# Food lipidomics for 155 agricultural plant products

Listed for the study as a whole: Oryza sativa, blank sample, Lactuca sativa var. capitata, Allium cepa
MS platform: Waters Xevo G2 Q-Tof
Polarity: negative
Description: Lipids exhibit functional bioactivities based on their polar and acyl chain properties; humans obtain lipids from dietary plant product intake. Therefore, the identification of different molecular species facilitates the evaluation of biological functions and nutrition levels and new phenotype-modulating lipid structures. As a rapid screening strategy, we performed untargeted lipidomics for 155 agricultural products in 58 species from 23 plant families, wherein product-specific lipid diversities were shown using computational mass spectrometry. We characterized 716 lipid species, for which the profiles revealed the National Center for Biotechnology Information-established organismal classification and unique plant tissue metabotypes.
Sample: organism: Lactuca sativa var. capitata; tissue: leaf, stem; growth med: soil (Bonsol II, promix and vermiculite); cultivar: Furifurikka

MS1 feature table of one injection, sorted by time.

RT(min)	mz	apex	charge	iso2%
13.60	162.843	2.3e2	-	-
13.60	206.974	2.2e2	-	-
13.60	320.715	2.6e2	-	-
13.61	695.461	3.4e2	-	-
13.61	167.878	1.9e2	-	-
13.62	278.738	3.3e2	-	-
13.62	210.901	3.5e2	-	-
13.62	203.938	2.3e2	-	-
13.62	160.844	2.3e2	-	-
13.63	228.978	4.6e2	-	-
13.63	142.881	2.0e2	-	-
13.63	160.835	1.6e2	-	-
13.63	203.934	2.1e2	-	-
13.64	253.003	2.8e2	-	-
13.64	187.860	2.7e2	-	-
13.65	341.049	1.9e2	-	-
13.65	141.869	1.6e2	-	-
13.65	234.760	3.0e2	-	-
13.65	206.975	2.1e2	-	-
13.65	178.845	6.6e2	-	-
13.66	182.958	2.2e2	-	-
13.66	180.839	5.2e2	-	-
13.67	137.009	1.9e2	-	-
13.67	144.878	2.2e2	-	-
13.67	162.839	2.1e2	-	-
13.68	136.865	2.5e2	-	-
13.68	123.054	2.1e2	-	-
13.68	322.717	3.0e2	-	-
13.68	160.839	2.2e2	-	-
13.69	160.845	3.6e2	-	-
13.69	278.734	2.1e2	-	-
13.69	232.763	4.3e2	-	-
13.69	203.943	1.6e2	-	-
13.70	178.973	2.2e2	-	-
13.70	171.959	1.8e2	-	-
13.70	221.838	1.6e2	-	-
13.70	174.958	2.7e2	-	-
13.71	228.970	2.7e2	-	-
13.71	671.462	2.0e2	-	-
13.71	341.040	2.0e2	-	-
13.72	210.950	4.9e2	-	-
13.72	174.954	1.9e2	-	-
13.72	109.038	3.6e2	-	-
13.72	178.977	2.0e2	-	-
13.72	168.907	2.0e2	-	-
13.72	299.005	2.3e2	-	-
13.72	695.466	2.0e2	-	-
13.73	234.764	2.6e2	-	-
13.73	276.741	2.5e2	-	-
13.73	214.882	2.1e2	-	-
13.74	184.920	3.2e2	-	-
13.75	210.953	5.1e2	-	-
13.75	194.080	3.2e2	-	-
13.76	320.716	2.7e2	-	-
13.76	669.455	2.5e2	-	-
13.76	219.849	3.7e2	-	-
13.76	136.861	3.6e2	-	-
13.76	228.978	2.3e2	-	-
13.78	187.859	2.0e2	-	-
13.79	210.949	4.8e2	-	-
13.79	142.884	2.0e2	-	-
13.79	182.922	7.0e2	-	-
13.79	144.884	2.9e2	-	-
13.79	187.866	2.0e2	-	-
13.79	219.839	1.7e2	-	-
13.79	180.841	5.2e2	-	-
13.79	341.044	2.2e2	-	-
13.81	322.711	2.0e2	-	-
13.81	160.843	2.0e2	-	-
13.81	230.977	2.0e2	-	-
13.82	203.935	2.8e2	-	-
13.82	234.761	2.3e2	-	-
13.82	184.954	2.8e2	-	-
13.83	123.057	2.2e2	-	-
13.83	206.969	1.7e2	-	-
13.83	136.864	3.1e2	-	-
13.83	162.838	2.9e2	-	-
13.84	134.866	6.5e2	-	-
13.84	256.954	3.2e2	-	-
13.84	278.739	2.4e2	-	-
13.85	320.721	2.6e2	-	-
13.86	205.930	3.3e2	-	-
13.86	228.978	2.3e2	-	-
13.86	180.842	3.9e2	-	-
13.86	144.881	2.2e2	-	-
13.86	671.473	1.6e2	-	-
13.86	182.836	5.0e2	-	-
13.87	278.744	2.1e2	-	-
13.87	203.938	2.6e2	-	-
13.88	102.949	2.6e2	-	-
13.88	160.840	2.4e2	-	-
13.88	137.008	1.7e2	-	-
13.88	162.842	2.2e2	-	-
13.88	187.861	3.3e2	-	-
13.89	210.949	3.7e2	-	-
13.89	134.031	4.0e2	-	-
13.89	276.734	2.2e2	-	-
13.90	341.053	2.0e2	-	-
13.90	189.862	1.9e2	-	-
13.91	180.837	6.3e2	-	-
13.91	230.767	3.4e2	-	-
13.91	187.944	1.6e2	-	-
13.92	162.836	3.5e2	-	-
13.92	234.760	2.8e2	-	-
13.93	256.952	1.9e2	-	-
13.93	212.891	2.8e2	-	-
13.93	219.847	1.9e2	-	-
13.93	206.970	1.8e2	-	-
13.93	134.037	1.7e2	-	-
13.94	278.737	3.2e2	-	-
13.95	106.042	2.0e2	-	-
13.96	166.918	2.2e2	-	-
13.96	182.922	7.1e2	-	-
13.97	295.044	1.8e2	-	-
13.98	160.842	2.9e2	-	-
13.98	210.900	1.9e2	-	-
13.99	219.846	4.4e2	-	-
13.99	166.908	2.5e2	-	-
13.99	139.895	2.4e2	-	-
13.99	230.762	3.0e2	-	-
14.00	276.743	2.7e2	-	-
14.00	160.839	3.0e2	-	-
14.00	256.956	2.2e2	-	-
14.01	341.040	3.1e2	-	-
14.01	693.449	1.8e2	-	-
14.01	168.900	1.7e2	-	-
14.03	137.009	2.1e2	-	-
14.03	253.002	3.1e2	-	-
14.03	180.841	4.0e2	-	-
14.05	203.941	1.8e2	-	-
14.05	210.951	3.9e2	-	-
14.05	144.882	1.8e2	-	-
14.05	142.885	1.8e2	-	-
14.05	252.998	2.1e2	-	-
14.05	205.940	1.8e2	-	-
14.06	256.959	2.5e2	-	-
14.06	230.765	1.9e2	-	-
14.06	106.042	1.8e2	-	-
14.07	134.864	5.7e2	-	-
14.07	132.865	5.2e2	-	-
14.07	236.761	2.8e2	-	-
14.07	187.859	2.9e2	-	-
14.07	166.903	2.4e2	-	-
14.07	274.745	1.9e2	-	-
14.08	102.946	3.1e2	-	-
14.08	221.846	1.8e2	-	-
14.09	206.975	3.6e2	-	-
14.09	180.841	6.8e2	-	-
14.10	232.763	4.4e2	-	-
14.11	203.940	4.9e2	-	-
14.11	162.839	2.5e2	-	-
14.11	109.042	5.1e2	-	-
14.11	144.878	2.4e2	-	-
14.11	134.865	6.2e2	-	-
14.11	228.976	4.8e2	-	-
14.11	160.842	2.8e2	-	-
14.12	176.845	6.5e2	-	-
14.12	182.922	6.5e2	-	-
14.13	166.903	2.6e2	-	-
14.13	110.039	1.8e2	-	-
14.14	109.041	6.0e2	-	-
14.14	232.764	3.8e2	-	-
14.14	221.843	2.3e2	-	-
14.14	187.861	3.5e2	-	-
14.14	141.873	2.1e2	-	-
14.14	142.879	2.0e2	-	-
14.14	132.866	4.7e2	-	-
14.14	136.864	4.6e2	-	-
14.15	278.738	4.8e2	-	-
14.16	168.906	1.8e2	-	-
14.16	189.856	3.3e2	-	-
14.16	146.967	1.6e2	-	-
14.16	184.955	1.6e2	-	-
14.17	219.847	3.2e2	-	-
14.17	210.902	2.4e2	-	-
14.17	134.868	5.5e2	-	-
14.17	142.882	4.7e2	-	-
14.17	187.866	3.1e2	-	-
14.17	141.868	2.1e2	-	-
14.17	280.734	2.1e2	-	-
14.18	695.468	1.9e2	-	-
14.18	232.768	2.2e2	-	-
14.18	168.903	1.7e2	-	-
14.19	210.951	4.2e2	-	-
14.19	206.969	1.9e2	-	-
14.19	180.839	5.8e2	-	-
14.19	136.863	3.0e2	-	-
14.19	178.976	1.6e2	-	-
14.19	228.976	3.9e2	-	-
14.19	106.041	2.2e2	-	-
14.20	278.735	2.0e2	-	-
14.20	221.846	2.0e2	-	-
14.20	176.846	4.8e2	-	-
14.20	146.962	2.9e2	-	-
14.20	144.878	2.4e2	-	-
14.21	184.919	2.4e2	-	-
14.21	107.028	2.3e2	-	-
14.21	230.768	1.9e2	-	-
14.21	322.712	2.5e2	-	-
14.21	137.010	2.3e2	-	-
14.21	144.882	2.0e2	-	-
14.22	187.859	2.9e2	-	-
14.22	320.716	3.0e2	-	-
14.23	341.049	2.2e2	-	-
14.24	234.762	2.4e2	-	-
14.24	671.460	3.2e2	-	-
14.25	203.936	3.4e2	-	-
14.25	189.854	2.3e2	-	-
14.25	234.765	1.8e2	-	-
14.26	132.868	6.7e2	-	-
14.26	123.057	2.0e2	-	-
14.26	276.740	1.8e2	-	-
14.26	203.950	1.5e2	-	-
14.26	184.917	2.6e2	-	-
14.26	253.996	2.2e2	-	-
14.26	210.947	5.2e2	-	-
14.27	695.461	1.8e2	-	-
14.27	221.842	1.6e2	-	-
14.27	232.765	2.8e2	-	-
14.28	197.808	2.0e2	-	-
14.28	206.978	1.8e2	-	-
14.28	178.978	2.8e2	-	-
14.29	141.870	2.9e2	-	-
14.29	168.884	1.6e2	-	-
14.29	322.721	1.9e2	-	-
14.29	203.941	1.6e2	-	-
14.29	671.458	1.6e2	-	-
14.30	180.842	4.2e2	-	-
14.31	134.866	6.9e2	-	-
14.31	184.945	1.8e2	-	-
14.31	162.839	4.4e2	-	-
14.31	132.865	4.2e2	-	-
14.31	187.864	2.9e2	-	-
14.31	123.057	1.6e2	-	-
14.33	210.948	5.9e2	-	-
14.33	123.904	2.6e2	-	-
14.33	106.042	1.8e2	-	-
14.33	276.741	2.3e2	-	-
14.33	252.998	1.7e2	-	-
14.33	230.765	1.7e2	-	-
14.33	141.866	1.6e2	-	-
14.34	174.955	3.2e2	-	-
14.34	178.845	7.0e2	-	-
14.35	137.033	2.3e2	-	-
14.35	206.974	3.0e2	-	-
14.36	341.039	3.8e2	-	-
14.36	166.911	3.3e2	-	-
14.36	144.881	2.0e2	-	-
14.36	106.038	1.9e2	-	-
14.36	106.044	1.9e2	-	-
14.36	230.768	1.8e2	-	-
14.36	143.866	1.8e2	-	-
14.37	189.859	1.6e2	-	-
14.37	141.870	3.1e2	-	-
14.37	214.879	1.7e2	-	-
14.38	210.900	2.0e2	-	-
14.38	276.747	1.8e2	-	-
14.38	180.838	5.8e2	-	-
14.38	219.845	2.2e2	-	-
14.38	127.051	3.0e2	-	-
14.40	320.720	3.3e2	-	-
14.41	206.970	3.4e2	-	-
14.41	162.835	3.1e2	-	-
14.41	320.716	4.4e2	-	-
14.41	174.959	2.2e2	-	-
14.41	671.445	1.6e2	-	-
14.42	136.861	2.4e2	-	-
14.42	106.043	2.1e2	-	-
14.42	141.865	1.7e2	-	-
14.43	178.978	3.0e2	-	-
14.46	189.856	2.0e2	-	-
14.46	102.948	1.8e2	-	-
14.46	232.765	2.4e2	-	-
14.46	219.847	1.9e2	-	-
14.47	276.740	3.4e2	-	-
14.47	141.868	2.4e2	-	-
14.47	133.042	1.9e2	-	-
14.47	142.882	1.8e2	-	-
14.48	197.807	1.6e2	-	-
